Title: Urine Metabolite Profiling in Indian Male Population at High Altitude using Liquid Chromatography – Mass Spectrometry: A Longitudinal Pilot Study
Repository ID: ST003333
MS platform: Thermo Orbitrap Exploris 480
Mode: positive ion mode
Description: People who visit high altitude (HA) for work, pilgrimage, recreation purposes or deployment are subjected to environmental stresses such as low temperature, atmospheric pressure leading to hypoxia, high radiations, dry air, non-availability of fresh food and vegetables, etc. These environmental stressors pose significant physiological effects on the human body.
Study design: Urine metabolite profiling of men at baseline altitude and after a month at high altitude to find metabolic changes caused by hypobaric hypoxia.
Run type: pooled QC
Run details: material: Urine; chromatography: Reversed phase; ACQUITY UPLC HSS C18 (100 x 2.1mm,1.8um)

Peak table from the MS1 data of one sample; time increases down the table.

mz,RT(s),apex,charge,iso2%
372.1868,320,2.2e7,1,-
427.1577,320,2.1e7,1,-
255.1341,320,8.5e6,-,-
241.1073,320,6.3e6,-,-
147.0441,320,6.2e6,-,-
228.1596,320,6.1e6,-,-
324.1808,320,4.5e6,-,-
402.1398,320,3.6e6,-,-
287.1060,320,3.1e6,-,-
314.1965,321,1.4e7,1,-
245.0922,321,1.3e7,1,-
203.0817,321,9.1e6,-,-
157.0761,321,8.8e6,-,-
221.0922,321,8.2e6,-,-
229.0643,321,7.4e6,-,-
401.2035,321,5.5e6,-,-
175.0867,321,5.3e6,-,-
134.0601,321,4.9e6,-,-
259.1178,321,4.8e6,-,-
195.0765,321,4.6e6,-,-
316.1215,321,4.5e6,-,-
285.0849,321,3.8e6,-,-
387.2018,321,2.9e6,-,-
445.1457,321,2.7e6,-,-
158.0601,321,2.7e6,-,-
141.0911,321,2.5e6,-,-
347.1705,321,2.4e6,-,-
393.1521,322,1.3e7,1,-
525.1944,322,9.8e6,1,-
360.1293,322,7.5e6,-,-
310.1652,322,7.4e6,-,-
304.1216,322,5.2e6,-,-
132.1020,322,4.6e6,-,-
164.0377,322,3.9e6,-,-
334.1499,322,2.7e6,-,-
341.0661,322,2.4e6,-,-
105.0335,323,2.1e7,-,-
231.1130,323,7.6e6,-,-
182.0813,323,6.1e6,-,-
169.0861,323,4.4e6,-,-
403.1715,323,3.8e6,-,-
301.1761,323,2.9e6,-,-
339.1078,323,2.5e6,-,-
274.1110,324,1.8e7,1,-
340.1758,324,1.5e7,1,-
507.2434,324,1.2e7,-,-
244.1316,324,6.2e6,-,-
348.2384,324,6.2e6,1,-
356.1938,324,6.0e6,-,-
485.2611,324,5.3e6,-,-
197.1286,324,5.0e6,-,-
107.0492,324,4.0e6,-,-
181.0973,324,3.8e6,-,-
440.1920,324,3.7e6,-,-
303.1441,324,3.2e6,-,-
330.2278,325,1.4e7,1,-
281.0901,325,4.8e6,-,-
452.1589,325,3.6e6,-,-
687.3624,325,3.1e6,2,-
388.2546,326,2.3e7,-,-
105.0336,326,2.0e7,-,-
228.1596,326,1.9e7,1,-
210.1490,326,9.9e6,-,-
218.1752,326,4.8e6,-,-
147.0806,326,4.8e6,-,-
488.2972,326,4.6e6,-,-
458.5780,326,3.8e6,-,-
198.1490,326,3.1e6,-,-
371.2278,326,2.8e6,-,-
169.1701,327,1.0e7,1,-
290.1965,327,7.4e6,-,-
285.1336,327,4.6e6,-,-
320.1243,327,4.1e6,-,-
155.0704,327,3.7e6,-,-
323.1540,327,3.4e6,-,-
326.1714,327,3.0e6,-,-
390.1222,327,3.0e6,-,-
234.0586,327,2.9e6,-,-
191.1432,327,2.8e6,-,-
283.1109,327,2.4e6,-,-
160.1334,328,1.1e7,-,-
342.0693,328,7.6e6,-,-
245.1862,328,6.9e6,1,-
346.1976,328,6.7e6,-,-
251.0851,328,4.4e6,-,-
324.1809,328,4.2e6,-,-
287.1493,328,4.1e6,-,-
428.1955,328,4.0e6,-,-
316.1757,328,3.8e6,-,-
393.1586,328,3.3e6,-,-
163.0391,328,3.3e6,-,-
158.1177,328,2.6e6,-,-
345.1547,328,2.6e6,-,-
306.0481,328,2.5e6,-,-
166.0864,328,2.4e6,-,-
423.1802,329,1.2e7,1,-
225.1124,329,9.3e6,-,-
207.1018,329,8.7e6,1,-
339.0506,329,8.3e6,-,-
304.1394,329,7.2e6,-,-
